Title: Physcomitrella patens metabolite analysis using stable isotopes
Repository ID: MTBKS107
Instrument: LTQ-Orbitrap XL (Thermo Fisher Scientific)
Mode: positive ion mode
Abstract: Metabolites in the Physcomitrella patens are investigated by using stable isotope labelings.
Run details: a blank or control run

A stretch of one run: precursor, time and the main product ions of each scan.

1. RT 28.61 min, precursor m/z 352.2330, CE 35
289.072|9999, 334.182|7333, 311.165|5336, 113.120|3728, 288.334|3012, 306.271|1913, 131.089|1888, 279.060|1565, 306.945|1265, 230.148|1218, 270.789|1175, 292.071|1164, 278.170|1082, 179.170|1039, 316.005|964, 257.720|940, 308.051|809, 243.939|798, 240.168|782, 139.055|765, 123.064|726, 335.407|688, 141.036|581, 217.752|570, 267.213|532, 276.290|510, 205.033|463, 230.784|439

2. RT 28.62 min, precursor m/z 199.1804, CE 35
158.092|9999, 181.113|1904, 100.123|1814, 153.150|428, 189.923|380, 127.081|320, 163.181|301, 72.081|295, 157.002|239, 123.143|210

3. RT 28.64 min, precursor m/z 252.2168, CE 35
207.178|9999, 211.198|1523, 234.167|1356, 228.912|565, 236.247|363, 235.186|266, 232.171|220

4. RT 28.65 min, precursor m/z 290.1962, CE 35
227.060|9999, 248.978|9667, 273.002|8964, 272.224|5908, 245.160|4770, 209.096|3320, 171.165|2893, 255.248|2800, 270.099|2727, 185.240|1828, 266.916|1598, 250.159|1579, 230.155|1319, 169.009|1000, 261.972|997, 101.131|986, 177.861|967, 273.943|870, 269.071|828, 99.034|746, 218.091|647, 148.052|565, 206.951|552, 268.013|550, 156.059|511, 126.856|506, 259.027|503, 246.138|443

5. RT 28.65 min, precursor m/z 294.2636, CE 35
249.091|9999, 219.216|1617, 276.135|1483, 231.134|740, 277.081|315, 99.136|242, 253.034|228

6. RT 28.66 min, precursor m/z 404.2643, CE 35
341.215|9999, 359.204|4065, 386.026|1975, 323.105|1911, 386.928|1515, 368.159|1056, 362.797|958, 227.223|914, 301.198|897, 157.043|893, 137.121|702, 237.215|687, 283.031|682, 223.161|625, 267.315|586, 195.149|574, 155.097|559, 269.237|557, 139.033|521, 184.908|485, 281.307|438, 240.894|437, 307.273|430, 322.173|413, 383.751|392, 209.016|355, 140.976|351, 153.123|336

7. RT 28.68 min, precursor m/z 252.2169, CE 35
207.171|9999, 211.011|1672, 234.095|1454, 236.207|437, 209.098|273, 189.122|218, 132.145|215

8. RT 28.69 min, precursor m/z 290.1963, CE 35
248.980|9999, 226.801|6801, 272.998|5292, 245.889|2859, 272.150|2654, 171.201|2457, 254.269|1753, 127.035|1671, 266.961|1361, 184.877|1016, 213.129|969, 136.978|744, 286.111|705, 254.936|536, 164.192|478, 245.112|435, 193.234|430, 249.940|403, 203.171|378, 211.260|367, 176.117|337, 104.063|296, 204.146|267, 135.107|265, 207.889|208

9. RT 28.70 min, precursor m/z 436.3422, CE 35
391.026|9999, 372.954|2186, 355.046|1922, 390.298|1911, 417.876|709, 400.838|553, 395.080|371, 371.226|294, 418.725|287, 297.116|270, 337.218|268, 260.290|256, 416.088|237, 257.276|218, 279.289|217, 357.190|204, 265.326|202

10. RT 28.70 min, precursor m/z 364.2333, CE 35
300.915|9999, 319.026|8988, 346.119|5566, 169.179|4379, 125.153|2927, 251.108|2898, 123.148|2656, 277.061|2265, 241.122|1900, 260.760|1830, 327.876|1755, 243.167|1717, 113.118|1681, 201.091|1551, 322.349|1450, 317.793|1426, 115.129|1402, 290.213|1395, 195.158|1334, 329.138|1238, 320.337|1180, 282.897|1023, 310.874|962, 254.190|950, 331.388|939, 347.208|907, 340.366|819, 263.969|753

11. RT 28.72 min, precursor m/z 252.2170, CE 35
207.056|9999, 211.003|1560, 234.280|1158, 223.899|397, 235.232|374, 124.118|296, 243.804|287

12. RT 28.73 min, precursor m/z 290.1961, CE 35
248.944|9999, 227.085|4199, 245.126|3166, 280.711|3100, 127.098|2391, 266.779|2351, 171.103|1952, 255.046|1847, 249.991|1522, 245.976|1380, 262.927|1110, 184.973|1014, 99.068|798, 225.225|737, 209.017|436, 205.990|424, 247.178|413, 164.136|376, 269.778|343, 151.093|324, 161.129|308, 111.971|285

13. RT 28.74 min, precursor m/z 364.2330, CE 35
318.990|9999, 346.234|9638, 300.984|9135, 347.117|4052, 115.133|4045, 327.969|4016, 240.870|3623, 251.170|3413, 328.877|2245, 205.143|2046, 121.137|2019, 283.343|1992, 302.365|1930, 317.957|1904, 355.956|1846, 108.960|1777, 203.135|1647, 244.936|1615, 226.913|1462, 125.106|1405, 322.170|1335, 155.017|1214, 151.985|1188, 247.232|1074, 322.956|1062, 254.878|1005, 219.210|890, 266.127|856

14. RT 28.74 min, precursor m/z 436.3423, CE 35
391.187|9999, 390.480|3137, 373.117|3073, 354.969|1916, 418.138|917, 337.267|700, 265.039|350, 279.013|329, 400.927|313, 372.063|294, 393.454|292, 149.057|237, 419.137|235, 319.295|233, 183.134|225, 254.891|208

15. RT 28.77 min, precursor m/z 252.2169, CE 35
207.167|9999, 234.087|1346, 210.884|1222, 242.857|918, 224.282|503, 234.899|393, 236.221|376, 228.872|374, 175.902|209, 243.813|205, 190.190|202

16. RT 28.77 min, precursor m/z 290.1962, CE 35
272.301|9999, 273.028|6606, 249.236|4594, 171.201|4506, 244.871|3535, 227.217|2129, 246.236|1444, 267.214|1178, 231.011|1137, 126.982|905, 180.182|889, 270.074|829, 139.026|609, 216.009|600, 136.987|484, 201.838|479, 169.098|384, 111.021|384, 160.979|359, 174.872|327, 125.013|281, 177.173|236, 108.998|215, 204.031|214

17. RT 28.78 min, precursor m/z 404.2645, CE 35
341.029|9999, 359.099|3684, 322.990|1587, 300.684|1060, 363.073|1053, 386.051|1045, 227.136|987, 139.101|652, 177.060|612, 135.022|568, 358.193|554, 267.271|453, 241.115|418, 386.978|398, 137.071|379, 327.192|360, 367.929|347, 167.077|320, 281.048|319, 325.307|312, 208.754|304, 169.110|304, 355.034|280, 157.136|264, 243.305|258, 261.127|255, 194.970|244, 283.050|242

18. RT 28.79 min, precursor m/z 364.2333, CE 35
346.271|9999, 319.282|8471, 300.980|6801, 251.285|2278, 169.138|1736, 115.099|1598, 299.677|1549, 155.036|1168, 340.838|1092, 125.079|1083, 226.981|1022, 253.097|1000, 212.902|946, 202.996|901, 328.006|861, 283.277|752, 323.349|751, 214.790|726, 229.161|703, 233.146|674, 321.202|565, 171.088|560, 187.216|543, 135.151|510, 197.140|498, 252.166|496, 241.271|494, 141.177|493

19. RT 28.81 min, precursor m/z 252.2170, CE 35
207.171|9999, 234.155|3042, 211.151|2044, 210.261|584, 235.039|360

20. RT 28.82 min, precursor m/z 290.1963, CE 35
249.029|9999, 226.998|8061, 273.005|4663, 244.288|4277, 272.289|2925, 245.001|2863, 230.244|1276, 254.996|1033, 231.061|916, 127.028|821, 232.212|733, 259.131|720, 129.115|720, 267.029|626, 188.240|622, 205.855|550, 225.924|542, 185.205|534, 181.054|423, 157.097|415, 123.924|392, 224.027|302, 247.214|275, 216.140|265, 217.079|242, 199.178|240

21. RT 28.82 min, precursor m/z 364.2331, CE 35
346.261|9999, 319.054|5986, 300.764|5190, 251.224|3723, 169.144|3020, 322.982|2802, 318.008|2571, 115.109|2289, 321.161|1794, 141.067|1439, 319.987|1410, 342.891|1389, 283.044|1316, 284.941|1277, 151.127|1172, 233.231|1144, 235.193|1107, 333.910|950, 328.164|871, 324.116|773, 260.047|758, 347.069|745, 202.768|744, 263.983|729, 232.263|702, 165.135|685, 241.175|584, 247.288|578

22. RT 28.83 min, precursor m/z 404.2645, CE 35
341.128|9999, 359.062|4633, 385.994|2617, 323.233|2093, 386.986|1429, 169.130|1165, 123.115|1116, 177.167|1095, 362.853|689, 137.147|682, 368.262|656, 267.025|648, 283.087|613, 251.008|579, 357.962|575, 195.046|546, 301.248|512, 199.219|453, 241.088|434, 201.007|410, 393.197|380, 213.044|367, 155.006|360, 326.880|356, 173.180|349, 187.041|341, 297.105|332, 346.100|300

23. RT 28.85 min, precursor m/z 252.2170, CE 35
207.085|9999, 210.976|2556, 234.157|1133, 118.033|312, 235.019|216

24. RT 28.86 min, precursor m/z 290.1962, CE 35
226.847|9999, 272.114|7685, 273.026|3479, 245.276|3112, 204.902|2148, 277.200|1965, 169.038|1892, 141.079|1288, 254.919|1227, 281.218|955, 249.946|886, 253.932|876, 143.133|858, 269.807|826, 266.921|776, 202.213|731, 185.138|649, 148.974|622, 172.127|591, 232.288|549, 147.132|535, 219.033|528, 265.093|528, 246.117|424, 280.122|423, 189.106|384, 237.240|328, 153.141|314

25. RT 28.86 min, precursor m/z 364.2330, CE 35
346.013|9999, 300.992|7792, 319.037|5170, 283.165|3191, 251.278|2898, 241.290|2773, 113.079|2420, 346.924|2090, 335.817|1964, 169.198|1944, 115.093|1681, 203.150|1638, 109.057|1507, 328.351|1495, 318.161|1437, 332.761|1344, 322.834|1330, 243.300|1328, 209.237|1211, 315.881|1195, 340.776|1186, 322.063|1138, 252.064|971, 236.883|814, 235.131|792, 289.164|758, 210.761|689, 125.153|665

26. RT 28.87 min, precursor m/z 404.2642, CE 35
341.126|9999, 358.811|3986, 323.058|3349, 385.880|2264, 387.052|1445, 227.104|991, 362.991|704, 300.899|678, 223.144|671, 195.232|641, 295.247|619, 305.214|604, 228.919|558, 169.216|503, 241.264|484, 287.260|446, 283.077|438, 157.164|385, 119.146|375, 368.299|362, 244.809|312, 307.198|296, 200.887|285, 205.117|275, 281.137|267, 273.263|261, 179.167|258, 183.130|247

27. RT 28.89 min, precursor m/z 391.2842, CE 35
149.102|9999, 278.898|3637, 166.994|2346, 327.078|2292, 344.969|1387, 372.136|978, 259.890|921, 260.749|919, 297.950|750, 373.995|628, 373.104|613, 309.145|589, 347.088|561, 150.071|529, 328.111|508, 329.147|493, 299.008|418, 346.107|387, 123.064|348, 349.927|274, 297.122|262, 213.077|258, 289.056|252, 137.101|227, 267.053|227, 355.144|212, 215.192|202

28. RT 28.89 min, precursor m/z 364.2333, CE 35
300.884|9999, 345.948|9706, 319.022|9447, 123.025|4223, 169.179|4033, 306.053|2237, 347.940|2225, 323.031|1914, 115.097|1814, 322.120|1699, 304.736|1610, 290.152|1605, 125.005|1587, 149.147|1560, 283.034|1514, 276.273|1511, 227.036|1489, 354.967|1446, 298.370|1389, 157.204|1323, 346.923|1313, 233.208|1208, 320.804|1206, 211.142|1098, 179.102|1047, 193.140|1040, 249.260|855, 251.083|829

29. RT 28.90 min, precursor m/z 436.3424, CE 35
391.184|9999, 373.087|2016, 355.175|1990, 418.218|1361, 178.971|311, 301.088|300, 339.156|293, 136.866|251, 215.124|251, 203.203|236, 259.931|229

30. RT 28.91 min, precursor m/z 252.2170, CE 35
207.087|9999, 211.108|2376, 234.273|2169, 210.124|538, 192.233|348, 235.751|319, 229.208|280, 207.859|257, 232.032|225, 137.942|204
